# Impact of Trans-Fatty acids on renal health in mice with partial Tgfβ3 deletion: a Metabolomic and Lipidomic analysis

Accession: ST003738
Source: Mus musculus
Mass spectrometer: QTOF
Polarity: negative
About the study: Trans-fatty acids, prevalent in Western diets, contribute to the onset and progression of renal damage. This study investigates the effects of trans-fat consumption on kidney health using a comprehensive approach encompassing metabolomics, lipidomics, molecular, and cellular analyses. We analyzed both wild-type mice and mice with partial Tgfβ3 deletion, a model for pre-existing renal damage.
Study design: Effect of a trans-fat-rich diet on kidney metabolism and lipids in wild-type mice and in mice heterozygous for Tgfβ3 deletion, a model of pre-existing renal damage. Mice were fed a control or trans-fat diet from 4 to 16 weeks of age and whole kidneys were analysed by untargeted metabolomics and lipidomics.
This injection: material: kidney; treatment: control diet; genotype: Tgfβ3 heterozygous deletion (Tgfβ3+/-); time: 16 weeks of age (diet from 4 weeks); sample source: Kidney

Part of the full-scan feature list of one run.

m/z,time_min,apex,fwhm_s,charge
464.315,4.63,1.8e4,11,1
329.249,4.65,6.9e3,9,1
451.283,4.65,6.4e3,19,-
417.225,4.90,6.8e3,12,1
458.198,4.90,4.4e3,12,1
443.223,4.90,4.4e3,12,1
281.249,4.91,1.1e4,11,1
502.223,4.98,7.0e3,10,1
465.306,5.56,1.5e5,11,1
533.292,5.58,7.2e3,12,1
355.029,6.10,9.7e3,106,-
445.239,6.25,4.9e3,14,1
283.264,6.26,7.8e3,10,1
460.213,6.26,4.9e3,12,1
419.240,6.28,6.5e3,11,1
579.391,7.95,4.5e3,14,1
383.983,8.06,2.1e4,296,-
384.984,8.85,5.9e3,296,-
338.984,8.93,5.2e3,295,-
281.010,8.95,7.5e3,293,-
458.003,9.00,6.8e3,294,-
373.954,9.11,8.2e3,181,-
190.929,9.40,5.1e3,350,-
91.912,9.41,1.1e4,17,-
145.931,9.41,6.4e3,37,-
192.993,9.41,6.1e3,244,-
930.940,9.41,5.4e3,191,1
118.993,9.41,4.4e3,41,-
547.323,9.43,9.0e4,12,1
566.247,9.43,4.7e4,13,1
521.324,9.43,4.5e4,11,1
576.276,9.43,9.7e3,12,1
887.671,9.43,9.6e3,10,1
519.327,9.43,9.4e3,12,1
180.974,9.43,9.2e3,619,-
533.343,9.43,7.5e3,13,1
485.273,9.43,6.0e3,12,-
514.276,9.43,5.2e3,10,1
93.909,9.43,4.7e3,16,-
206.973,9.45,1.4e4,72,1
994.936,9.45,1.3e4,184,1
99.926,9.45,1.2e4,1194,-
162.983,9.45,1.1e4,32,1
101.941,9.45,9.7e3,52,-
102.949,9.45,8.1e3,415,-
134.988,9.45,6.2e3,57,-
556.218,9.46,2.6e4,17,1
146.939,9.46,8.2e3,113,-
178.978,9.46,6.1e3,514,-
174.956,9.48,1.5e4,484,-
130.966,9.48,8.2e3,580,-
116.929,9.78,8.7e3,1024,-
798.528,9.83,6.2e3,19,1
776.499,10.06,4.0e4,15,1
904.600,10.16,1.3e4,14,1
329.030,10.75,4.4e3,163,-
794.510,10.81,4.9e3,15,1
922.610,10.88,9.5e3,13,1
355.029,10.88,8.9e3,162,-
798.528,10.90,5.6e3,32,1
782.533,11.33,5.6e3,41,1
865.503,11.35,8.8e3,17,1
778.515,11.36,5.7e4,14,1
745.551,11.40,9.9e4,27,-
906.616,11.40,1.7e4,13,1
746.554,11.45,4.1e4,28,1
817.502,11.45,7.2e3,25,1
813.537,11.46,7.8e3,30,1
769.502,11.55,6.3e3,21,1
733.550,11.78,8.9e3,24,1
383.983,11.85,2.2e4,240,-
338.984,11.95,5.5e3,240,-
125.873,11.96,6.7e3,170,-
373.954,12.03,9.0e3,157,-
744.563,12.13,9.1e3,12,-
281.009,12.16,6.6e3,227,-
580.495,12.21,2.9e4,15,1
127.870,12.31,4.4e3,167,-
774.529,12.33,5.2e3,17,1
458.003,12.38,6.9e3,239,-
747.569,12.50,8.1e5,25,1
799.532,12.50,6.2e3,27,-
877.522,12.50,5.0e3,29,-
815.554,12.51,5.3e4,26,1
687.545,12.51,2.4e4,23,1
892.488,12.51,9.4e3,26,1
884.541,12.51,6.1e3,40,-
951.526,12.51,4.5e3,34,1
760.492,12.53,1.3e4,23,1
878.515,12.53,5.8e3,25,-
819.514,12.60,5.7e3,36,1
780.517,12.60,4.9e3,16,1
712.492,12.66,1.0e4,18,1
532.021,12.70,4.7e3,239,-
736.493,12.71,3.2e4,20,1
309.964,12.71,7.3e3,248,-
384.984,12.71,6.0e3,239,-
771.519,12.80,7.1e3,22,1
881.520,12.96,7.7e4,15,1
750.530,12.98,1.6e4,33,1
848.544,12.98,8.9e3,35,1
949.504,12.98,4.8e3,15,-
833.519,13.03,2.9e4,17,1
825.548,13.08,7.8e3,27,-
769.502,13.08,5.3e3,31,-
857.520,13.11,1.0e5,16,1
824.545,13.13,1.5e4,25,-
925.505,13.13,5.9e3,16,1
786.508,13.18,4.0e4,16,1
801.548,13.21,8.6e3,40,-
898.559,13.23,6.1e3,20,1
800.544,13.26,1.7e4,41,-
688.492,13.26,5.1e3,16,1
738.508,13.30,1.5e4,16,1
808.550,13.31,2.6e4,24,-
874.561,13.33,4.2e4,22,1
750.583,13.33,1.2e4,19,1
773.580,13.33,4.7e3,21,-
764.516,13.35,7.9e3,16,1
809.551,13.38,1.3e4,15,-
572.482,13.43,6.8e3,11,1
650.498,13.43,4.7e3,12,-
664.448,13.43,4.3e3,18,1
582.512,13.45,1.2e5,11,1
671.399,13.45,8.3e3,13,1
536.505,13.45,5.8e3,12,1
599.501,13.45,5.7e3,12,1
681.427,13.46,1.8e4,12,1
761.580,13.55,5.2e3,13,-
776.545,13.56,5.8e4,20,1
844.532,13.56,4.6e3,19,1
809.527,13.58,1.9e4,13,1
902.113,13.61,4.9e3,126,1
765.533,13.63,6.1e3,18,-
1044.932,13.65,1.2e4,308,-
745.502,13.65,1.2e4,21,-
834.565,13.66,1.2e4,20,1
883.533,13.66,1.2e4,19,1
830.495,13.68,1.8e4,12,1
986.534,13.68,1.0e4,13,1
1027.509,13.68,4.8e3,17,1
898.482,13.68,4.7e3,15,1
762.510,13.70,3.3e5,12,1
850.564,13.71,8.8e5,17,1
918.548,13.71,4.6e4,15,1
859.533,13.71,1.0e4,23,1
840.531,13.71,4.9e3,16,1
91.022,13.73,6.2e3,306,-
714.508,13.80,6.5e4,15,1
802.563,13.85,4.0e5,32,1
738.511,13.88,5.6e5,16,1
884.435,13.90,5.7e3,19,1
806.496,13.93,3.2e4,25,1
826.563,13.95,5.2e5,28,1
874.483,13.95,6.8e3,22,-
883.429,13.95,5.0e3,19,-
870.547,13.96,1.7e4,35,-
894.547,14.00,2.4e4,29,1
962.534,14.06,5.6e3,28,1
838.499,14.10,5.0e3,16,1
871.549,14.11,1.1e4,34,1
867.539,14.11,7.4e3,18,1
770.513,14.13,7.2e4,13,1
822.564,14.15,7.0e3,22,1
782.498,14.16,3.6e4,32,1
858.561,14.16,4.8e3,18,-
835.540,14.21,9.9e3,19,1
788.526,14.26,2.2e5,11,1
746.512,14.26,2.4e4,13,1
843.540,14.26,1.9e4,16,1
860.579,14.26,1.1e4,15,1
165.041,14.26,5.1e3,236,1
856.511,14.28,1.3e4,12,1
876.576,14.30,3.3e4,16,1
775.597,14.30,2.5e4,13,1
721.502,14.30,1.5e4,27,-
149.008,14.30,7.8e3,428,-
690.508,14.31,8.7e3,14,1
924.494,14.35,4.8e3,32,1
740.524,14.38,9.8e4,16,1
808.511,14.38,7.0e3,56,-
833.514,14.43,1.2e4,23,1
764.526,14.45,5.1e5,16,1
847.551,14.45,1.4e4,30,-
910.452,14.45,5.0e3,20,1
909.446,14.45,4.6e3,17,-
900.498,14.46,6.7e3,21,1
778.564,14.48,6.4e5,30,1
832.511,14.48,2.7e4,21,-
846.548,14.53,3.1e4,30,-
718.539,14.55,1.1e4,33,1
914.534,14.55,7.1e3,31,1
920.561,14.56,6.8e3,30,1
852.576,14.58,1.1e5,38,1
828.577,14.60,1.2e5,28,1
776.531,14.60,5.0e3,15,1
896.562,14.61,7.1e3,31,1
991.036,14.66,4.6e3,11,2
814.501,14.70,1.7e4,12,1
864.573,14.70,4.7e3,21,1
